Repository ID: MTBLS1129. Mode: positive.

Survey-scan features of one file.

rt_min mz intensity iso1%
6.74 452.313 4.8e4 18
6.80 490.328 5.2e4 22
6.85 452.313 7.4e4 18
6.88 341.306 7.6e4 19
6.89 428.373 3.1e5 20
6.89 482.322 1.3e5 19
6.91 524.372 1.3e5 21
6.94 454.389 1.4e5 23
7.00 387.206 3.9e4 19
7.00 425.215 1.2e5 17
7.00 285.241 6.5e4 15
7.01 214.920 7.7e5 -
7.01 84.960 6.2e5 -
7.02 782.565 1.0e5 36
7.02 480.404 7.5e4 26
7.02 725.554 5.5e4 36
7.03 482.326 3.3e6 25
7.03 504.307 4.7e5 18
7.03 464.315 2.8e5 19
7.03 341.307 2.0e5 17
7.03 482.546 1.7e5 25
7.03 260.641 1.3e5 24
7.03 520.271 1.2e5 18
7.03 482.721 7.5e4 -
7.03 501.298 7.2e4 46
7.03 477.230 5.6e4 17
7.03 482.834 4.0e4 47
7.05 546.353 1.6e6 21
7.05 522.322 6.6e4 54
7.05 546.593 6.5e4 6
7.06 524.372 3.3e6 33
7.06 524.604 1.8e5 23
7.06 562.326 7.2e4 23
7.06 524.785 6.9e4 24
7.06 487.279 5.3e4 -
7.06 524.903 3.9e4 49
7.06 281.662 1.6e5 27
7.06 608.324 5.2e4 26
7.07 104.106 9.4e4 4
7.13 508.341 1.1e5 21
7.15 425.266 1.0e5 21
7.15 403.284 5.1e4 20
7.15 413.221 7.4e4 19
7.15 311.258 6.0e4 17
7.15 329.268 4.7e4 18
7.15 237.222 4.1e4 15
7.16 550.388 1.2e5 24
7.20 526.314 7.3e4 21
7.22 735.420 5.5e4 37
7.22 725.554 4.9e4 35
7.23 466.328 2.0e6 22
7.23 466.549 1.1e5 11
7.23 468.341 1.1e5 15
7.23 252.643 4.4e4 25
7.23 504.279 4.1e4 19
7.24 488.312 2.0e5 18
7.24 337.274 5.0e4 18
7.26 379.283 4.8e4 19
7.26 401.267 3.8e4 19
7.28 456.404 6.1e4 24
7.29 279.233 1.1e5 16
7.29 317.178 4.1e4 16
7.30 482.420 6.7e4 25
7.32 492.345 8.1e4 -
7.33 337.274 3.3e5 17
7.33 263.237 2.8e5 15
7.33 377.265 2.2e5 17
7.33 439.236 2.0e5 19
7.33 374.258 1.5e5 41
7.33 245.227 1.4e5 15
7.33 355.286 1.4e5 19
7.33 197.119 1.3e5 19
7.33 319.195 4.6e4 16
7.43 492.345 6.2e4 -
7.46 329.247 4.9e5 17
7.46 367.194 1.6e5 16
7.46 373.210 7.5e4 19
7.46 385.167 5.7e4 20
7.51 84.960 5.6e5 -
7.55 237.222 8.4e4 -
7.55 742.502 8.8e4 37
7.56 735.398 2.5e5 36
7.56 714.469 1.2e5 35
7.56 473.193 8.0e4 19
7.56 719.426 1.5e6 42
7.56 719.696 7.1e4 19
7.58 717.409 3.8e5 34
7.58 343.196 2.1e5 16
7.59 305.248 2.4e6 19
7.59 782.565 1.3e6 40
7.59 725.557 3.5e5 34
7.59 703.577 2.8e5 33
7.59 808.582 2.8e5 35
7.59 287.239 2.6e5 16
7.59 361.166 1.9e5 19
7.59 786.600 1.8e5 34
7.59 780.551 1.6e5 34
7.59 727.571 1.5e5 -
7.59 349.211 1.3e5 16
7.59 269.227 8.6e4 -
7.59 768.583 7.0e4 34
7.59 754.537 6.9e4 34
7.59 305.562 5.1e4 18
7.59 806.564 5.1e4 34
7.59 782.851 4.9e4 6
7.59 288.239 4.3e4 10
7.59 804.549 4.2e4 36
7.59 221.154 4.1e4 13
7.59 762.591 5.2e4 -
7.62 282.277 5.3e4 17
7.62 313.273 4.3e4 17
7.66 331.265 2.5e5 17
7.66 368.426 5.3e4 21
7.68 376.320 1.8e5 18
7.69 782.565 2.5e6 48
7.69 725.560 7.7e5 34
7.69 263.237 7.7e5 15
7.69 760.586 7.6e5 35
7.69 727.573 3.7e5 29
7.69 245.227 2.0e5 16
7.69 705.588 1.2e5 31
7.69 782.851 1.1e5 13
7.69 758.567 9.8e4 -
7.69 832.582 7.4e4 37
7.69 319.195 4.8e4 18
7.69 281.247 4.3e4 -
7.69 732.554 4.2e4 -
7.69 808.582 6.1e5 37
7.69 780.551 3.7e5 34
7.69 754.537 1.6e5 32
7.69 768.586 1.4e5 35
7.69 804.552 1.2e5 38
7.69 806.564 1.2e5 33
7.69 756.551 9.7e4 28
7.69 850.552 7.4e4 35
7.69 798.541 4.0e4 29
7.69 325.212 4.0e4 17
7.70 337.169 2.4e5 16
7.72 339.291 1.5e5 18
7.72 357.300 7.5e4 19
7.72 265.253 5.0e4 16
7.74 313.274 1.5e5 16
7.79 282.222 1.2e5 17
7.82 265.253 1.5e5 15
7.82 441.253 4.0e4 21
7.83 339.291 3.8e5 16
7.83 357.302 2.4e5 17
7.83 247.241 4.9e4 15
7.83 379.283 1.3e5 17
7.85 307.264 6.4e4 18
7.85 363.182 4.1e4 21
7.87 198.185 6.1e4 -
7.91 139.987 1.1e5 -
7.98 494.361 8.4e4 22
8.01 333.280 6.6e4 16
8.02 520.375 4.2e4 25
8.02 389.197 4.0e4 21
8.03 406.329 1.2e5 19
8.03 338.342 8.4e4 18
8.14 537.340 4.1e4 25
8.14 804.549 3.1e5 37
8.14 850.552 8.8e4 34
8.14 778.534 6.0e4 33
8.14 697.526 5.5e4 34
8.14 798.541 4.7e4 28
8.14 794.598 4.2e4 31
8.15 782.568 2.9e6 56
8.15 808.582 9.0e5 35
8.15 725.557 7.3e5 35
8.15 780.551 5.8e5 33
8.15 727.573 5.0e5 30
8.15 754.537 2.6e5 32
8.15 756.551 2.0e5 28
8.15 806.564 2.0e5 31
8.15 768.581 1.8e5 35
8.15 782.851 1.5e5 18
8.15 832.582 1.1e5 34
8.15 493.312 4.8e4 22
8.15 783.074 4.8e4 12
8.15 449.287 4.5e4 20
8.15 723.512 3.9e4 66
8.15 495.246 3.9e4 19
8.15 835.662 3.9e4 40
8.21 310.309 3.8e5 16
8.23 473.299 4.4e4 20
8.26 196.171 2.0e5 -
8.29 336.327 6.1e4 18
8.52 561.412 4.1e4 30
8.60 413.266 6.2e5 19
8.60 391.284 7.9e4 22
8.75 338.342 2.5e6 23
8.75 321.316 7.0e4 19
8.75 338.673 5.1e4 -
8.92 520.509 6.6e4 31
8.92 560.500 4.7e4 30
10.21 429.373 2.3e5 43
10.53 124.088 3.2e5 -
10.53 118.123 4.1e4 -
10.58 144.984 2.0e6 4
10.58 103.956 1.2e6 1
10.58 493.312 8.6e4 22
10.58 537.341 8.1e4 24
10.58 449.289 7.1e4 20
10.58 581.367 6.7e4 26
10.58 405.261 4.9e4 19
10.58 413.266 4.9e4 20
10.58 147.103 4.6e4 -
10.58 625.391 4.4e4 29
10.59 226.952 5.3e4 -
10.59 850.551 3.9e5 38
10.59 725.555 2.1e5 36
10.59 876.569 1.9e5 35
10.59 848.541 1.8e5 36
10.59 247.167 1.3e5 -
10.59 878.582 1.0e5 30
10.59 874.554 6.6e4 -
10.59 230.141 6.1e4 -
10.59 349.184 5.8e4 13
10.59 900.570 4.2e4 -
10.59 261.130 3.9e4 -
10.60 782.565 2.1e6 34
10.60 808.582 9.7e5 34
10.60 780.551 9.6e5 36
10.60 806.566 5.5e5 39
10.60 756.551 2.4e5 31
10.60 832.580 2.2e5 34
10.60 835.663 1.2e5 -
10.60 141.983 1.2e5 -
10.60 834.592 1.1e5 -
10.60 727.568 1.0e5 -
10.60 766.568 1.0e5 33
10.60 828.551 9.0e4 33
10.60 782.851 7.3e4 -
10.60 754.541 7.1e4 36
10.60 288.923 6.4e4 -
10.60 804.552 5.9e4 33
10.60 822.531 3.9e4 -
10.60 810.596 7.7e5 30
10.60 214.918 2.4e5 -
10.60 768.567 1.4e5 26
10.60 794.591 6.5e4 -
10.60 758.849 4.7e4 -
10.60 239.966 4.6e4 -
10.61 760.586 4.0e6 33
10.61 758.567 1.9e6 35
10.61 786.600 1.8e6 33
10.61 784.581 1.1e6 32
10.61 788.615 8.2e5 35
10.61 734.567 4.7e5 33
10.61 813.681 3.9e5 42
10.61 703.573 3.6e5 36
10.61 399.768 2.3e5 39
10.61 705.587 2.1e5 31
10.61 746.594 1.7e5 35
10.61 478.330 1.7e5 20
10.61 760.863 1.5e5 8
10.61 732.554 1.3e5 27
10.61 398.762 1.0e5 47
10.61 412.777 9.5e4 42
10.61 752.555 8.7e4 22
10.61 504.344 7.8e4 25
10.61 772.610 7.1e4 37
10.61 745.578 6.6e4 -
10.61 603.534 6.2e4 38
10.61 742.565 5.7e4 -
10.61 413.786 5.6e4 35
10.61 411.768 5.5e4 46
10.61 371.264 5.5e4 43
10.61 724.520 5.5e4 -
10.61 506.359 5.4e4 23
10.61 426.320 5.1e4 54
10.61 391.765 4.3e4 -
10.61 700.528 4.1e4 37
10.61 184.073 4.0e4 -
10.61 139.988 3.1e5 -
10.61 255.942 9.8e4 -
10.61 750.541 5.0e4 55
10.61 627.534 4.1e4 42
10.62 271.916 8.8e4 -
10.62 230.889 8.0e4 -
10.62 98.961 4.3e4 -
10.62 287.888 4.8e4 -
10.63 137.987 1.4e5 -
10.63 96.962 7.3e4 -
10.64 172.957 7.0e4 -
10.64 124.087 5.0e4 -
10.65 113.964 4.6e5 3
10.65 128.951 2.6e5 3
10.65 169.977 4.6e4 -
10.66 89.507 6.6e4 -
10.68 158.962 6.5e4 -
10.69 130.967 2.1e5 -
10.72 125.987 2.1e5 -
10.72 97.992 6.1e4 -
10.87 154.991 1.0e5 -
11.00 214.920 8.6e5 -
11.00 84.960 7.3e5 -
11.00 344.879 1.6e5 -
11.00 232.930 9.6e4 -
11.00 298.044 6.6e4 -
11.01 141.960 2.2e5 -
11.50 214.920 8.2e5 4
11.50 84.960 8.1e5 -
11.50 344.879 1.5e5 -
11.50 298.045 8.7e4 -
